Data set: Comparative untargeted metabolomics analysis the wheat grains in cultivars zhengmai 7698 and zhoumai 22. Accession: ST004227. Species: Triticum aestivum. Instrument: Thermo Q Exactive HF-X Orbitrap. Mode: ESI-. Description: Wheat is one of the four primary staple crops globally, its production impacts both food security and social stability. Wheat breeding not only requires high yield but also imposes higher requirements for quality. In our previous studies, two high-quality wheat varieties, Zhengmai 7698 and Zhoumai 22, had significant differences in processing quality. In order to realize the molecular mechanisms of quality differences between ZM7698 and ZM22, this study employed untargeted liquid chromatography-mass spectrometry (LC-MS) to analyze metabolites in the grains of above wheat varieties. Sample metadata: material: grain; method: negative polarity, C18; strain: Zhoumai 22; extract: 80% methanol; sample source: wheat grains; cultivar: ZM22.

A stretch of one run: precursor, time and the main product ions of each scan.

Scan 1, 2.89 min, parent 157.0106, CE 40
peaks = {69.0338: 31, 71.0245: 21, 78.9585: 25, 85.0286: 26, 86.9893: 25, 87.0083: 28, 88.9872: 34, 89.0232: 999, 90.0334: 21, 93.0154: 38, 96.9599: 70, 96.9693: 49, 97.0030: 122, 106.0870: 21, 113.0017: 33, 113.0240: 47, 114.0297: 138, 115.0029: 23, 116.9483: 36, 127.0035: 69, 128.9004: 47, 131.0198: 24, 157.0119: 136}

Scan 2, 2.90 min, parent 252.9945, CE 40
peaks = {117.0191: 172, 139.0018: 168, 216.2258: 999, 216.2526: 452}

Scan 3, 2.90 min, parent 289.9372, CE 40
peaks = {53.5529: 270, 68.7887: 336, 70.0495: 281, 75.1264: 266, 106.2763: 312, 122.3889: 311, 166.2481: 293, 179.3269: 313, 216.1845: 416, 216.2392: 656, 221.5568: 999, 221.5782: 484}

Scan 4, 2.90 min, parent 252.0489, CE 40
peaks = {131.8373: 375, 180.0648: 470, 188.0157: 321, 208.0608: 546, 252.0527: 999}

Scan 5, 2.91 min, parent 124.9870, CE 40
peaks = {51.3912: 548, 62.4661: 999, 65.0405: 556, 84.6468: 600}

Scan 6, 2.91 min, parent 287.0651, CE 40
peaks = {157.0781: 685, 216.2718: 282, 219.0798: 762, 222.8609: 197, 241.0833: 999}

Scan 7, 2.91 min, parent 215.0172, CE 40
peaks = {59.0129: 431, 61.9875: 638, 71.0132: 765, 75.0081: 579, 87.0081: 471, 108.9460: 258, 123.0446: 270, 126.9127: 919, 142.9083: 291, 147.0307: 999, 147.0661: 545, 170.9023: 489, 203.7639: 282}

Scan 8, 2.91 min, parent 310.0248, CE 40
peaks = {112.9512: 137, 114.1215: 134, 180.0673: 141, 190.0189: 338, 209.0157: 198, 264.0197: 999, 300.9893: 509}

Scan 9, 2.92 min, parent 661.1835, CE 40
peaks = {195.9598: 541, 301.0023: 999, 364.2367: 460, 627.1882: 602}

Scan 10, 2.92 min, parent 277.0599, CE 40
peaks = {51.0700: 158, 97.9911: 150, 113.2613: 162, 152.3282: 153, 218.4580: 999, 271.7231: 152}

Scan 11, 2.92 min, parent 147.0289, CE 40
peaks = {57.9963: 546, 60.5897: 591, 60.6584: 604, 62.3761: 999, 79.0253: 659, 89.2930: 581, 123.7663: 548}

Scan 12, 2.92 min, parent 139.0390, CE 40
peaks = {51.9313: 859, 57.8983: 774, 59.8983: 862, 61.9186: 760, 65.0599: 913, 69.9143: 897, 72.0665: 999, 81.8935: 899, 86.1191: 932, 87.9999: 877, 116.1287: 818, 116.8350: 886, 119.8751: 767, 126.0281: 939}
